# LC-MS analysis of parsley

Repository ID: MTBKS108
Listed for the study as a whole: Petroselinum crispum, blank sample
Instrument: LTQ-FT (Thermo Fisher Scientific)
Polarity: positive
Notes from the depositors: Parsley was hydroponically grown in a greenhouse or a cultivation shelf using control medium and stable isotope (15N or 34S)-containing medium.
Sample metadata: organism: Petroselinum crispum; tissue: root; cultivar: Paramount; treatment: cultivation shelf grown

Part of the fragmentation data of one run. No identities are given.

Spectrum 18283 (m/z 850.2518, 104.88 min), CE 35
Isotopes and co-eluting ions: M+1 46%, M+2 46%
594.5452 744
595.6325 623
679.7645 999
688.6404 422
710.9789 508
718.2330 655
719.2479 590
794.9776 419
807.8682 683
832.8937 825

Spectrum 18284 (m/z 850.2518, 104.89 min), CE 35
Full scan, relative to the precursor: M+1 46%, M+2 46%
595.5103 517
596.4487 231
607.6973 182
636.7072 223
657.7483 234
692.8666 185
791.3914 198
793.3663 467
833.6635 999
834.4012 225

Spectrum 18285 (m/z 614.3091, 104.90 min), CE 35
347.1681 355
509.5859 238
525.5654 172
541.4678 201
553.2773 296
555.4736 330
567.5667 228
585.4183 180
595.4786 999
596.4966 550

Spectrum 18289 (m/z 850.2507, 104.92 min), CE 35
595.4011 999
621.5129 220
651.3404 209
770.3599 200
788.8253 210
793.6418 418
794.2541 218
804.7055 238
832.7646 587
833.5288 857

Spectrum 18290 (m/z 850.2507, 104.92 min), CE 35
595.4531 653
596.5282 504
605.6868 461
647.5327 418
657.6964 576
790.5414 399
793.9484 522
805.7101 474
807.6797 431
833.5897 999

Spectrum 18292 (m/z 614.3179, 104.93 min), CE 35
347.2526 229
369.3306 238
465.3701 157
539.3592 150
553.4678 220
555.3997 258
567.5670 278
581.5212 140
595.5640 999
596.6072 390

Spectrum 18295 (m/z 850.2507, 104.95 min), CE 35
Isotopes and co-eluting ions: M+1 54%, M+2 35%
562.7318 347
577.4385 288
595.5046 604
605.4606 415
777.6329 559
805.5726 759
807.6973 391
815.9833 336
833.6924 999
834.7868 413

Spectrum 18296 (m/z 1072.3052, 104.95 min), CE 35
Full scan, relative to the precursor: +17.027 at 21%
728.4940 215
804.7290 196
942.5875 268
986.3289 186
1011.5894 205
1013.6519 185
1014.8000 211
1036.5725 191
1054.8046 999
1055.9182 264

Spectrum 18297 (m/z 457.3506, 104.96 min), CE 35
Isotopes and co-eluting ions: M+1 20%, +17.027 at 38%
267.2278 410
325.2496 266
327.2160 391
339.2440 292
369.3799 480
383.2171 501
397.3756 427
425.2488 593
439.3743 999
440.3459 309

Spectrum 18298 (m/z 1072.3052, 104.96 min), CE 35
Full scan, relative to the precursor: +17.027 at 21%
496.5300 449
617.5928 431
683.3553 453
709.7279 473
843.5199 375
909.4579 464
912.9702 683
920.7931 471
1013.8557 388
1053.8729 999

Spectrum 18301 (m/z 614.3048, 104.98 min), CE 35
346.7010 223
429.4636 200
483.0362 303
525.5530 328
553.5700 446
555.3776 632
567.5435 360
569.6702 255
595.5583 999
596.5186 875

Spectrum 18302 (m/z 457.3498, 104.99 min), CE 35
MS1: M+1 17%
267.1277 251
325.1519 260
327.2097 504
369.1524 534
383.2758 321
397.2762 378
399.4227 281
425.2043 384
438.4127 424
439.3357 999

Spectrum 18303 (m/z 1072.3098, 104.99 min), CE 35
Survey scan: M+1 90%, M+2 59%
653.7531 508
655.5721 486
744.8047 561
905.0623 519
969.2762 483
1010.4833 778
1012.8611 510
1016.0974 725
1029.1256 999
1054.8768 909

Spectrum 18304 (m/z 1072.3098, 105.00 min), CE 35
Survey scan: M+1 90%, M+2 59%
759.5677 352
789.7152 339
840.5619 365
881.9254 405
927.6339 364
1010.9966 336
1012.0828 383
1028.9760 319
1053.9407 999
1054.9250 447

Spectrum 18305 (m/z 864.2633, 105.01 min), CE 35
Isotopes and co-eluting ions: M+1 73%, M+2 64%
427.0610 423
657.6401 644
675.4692 423
704.2385 557
745.6475 455
789.7081 639
803.5331 999
805.6531 876
819.3761 436
845.7000 770

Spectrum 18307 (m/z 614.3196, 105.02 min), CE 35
189.2113 287
285.0855 527
322.2855 206
347.0867 543
389.1356 756
532.9324 194
551.3775 459
553.4743 192
581.1297 466
595.5156 999

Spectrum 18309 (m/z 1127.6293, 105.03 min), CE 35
856.6359 256
1084.2349 999
1095.3801 407
1108.9514 846

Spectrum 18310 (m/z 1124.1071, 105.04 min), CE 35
524.5814 425
781.6882 508
916.4547 999
991.1799 239
1096.0265 288
1105.2856 213

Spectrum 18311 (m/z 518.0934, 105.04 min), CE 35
222.9651 218
284.7294 220
286.7052 223
289.9813 269
471.7200 249
481.4617 250
489.2691 999
495.4906 272
499.2651 263
500.4902 531

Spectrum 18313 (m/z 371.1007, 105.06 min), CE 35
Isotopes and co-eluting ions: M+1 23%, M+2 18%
355.1653 999

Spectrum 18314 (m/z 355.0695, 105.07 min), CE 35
267.0429 999
285.0658 192
295.1847 77
313.2465 924
314.2333 234
331.0667 564
332.1448 110
339.0984 52

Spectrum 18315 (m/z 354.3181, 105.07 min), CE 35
129.0112 22
267.0929 177
284.9929 36
295.1841 64
313.2060 999
331.0367 561

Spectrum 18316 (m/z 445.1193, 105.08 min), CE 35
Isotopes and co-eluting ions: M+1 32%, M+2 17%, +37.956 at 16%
341.0570 154
399.1601 20
429.0506 999

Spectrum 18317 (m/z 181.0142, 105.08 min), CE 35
139.9842 999
152.9432 66
163.0743 27
166.0629 101

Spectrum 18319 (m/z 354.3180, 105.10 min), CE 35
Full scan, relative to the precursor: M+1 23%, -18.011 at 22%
267.1056 230
285.0546 32
295.1924 81
313.1744 999
331.0345 519

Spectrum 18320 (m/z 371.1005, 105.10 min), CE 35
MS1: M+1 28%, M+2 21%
355.1054 999

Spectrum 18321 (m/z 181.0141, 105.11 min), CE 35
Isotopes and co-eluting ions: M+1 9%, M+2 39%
139.9957 999
153.1695 104
154.0858 69
163.0663 70
165.1627 72
166.0470 351

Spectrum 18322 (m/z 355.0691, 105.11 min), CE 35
266.9955 999
269.1066 23
284.9182 192
295.2176 32
313.2538 538
314.1512 150
331.0258 286
332.0753 86
338.9849 53

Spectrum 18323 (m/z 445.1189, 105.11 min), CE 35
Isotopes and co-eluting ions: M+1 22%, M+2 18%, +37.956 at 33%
182.1207 25
341.1223 153
358.3291 21
403.1960 22
403.9751 76
426.4105 29
427.2670 30
429.0656 999

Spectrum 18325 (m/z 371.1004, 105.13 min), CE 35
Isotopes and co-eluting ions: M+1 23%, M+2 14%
329.8494 112
347.6801 23
355.0920 999
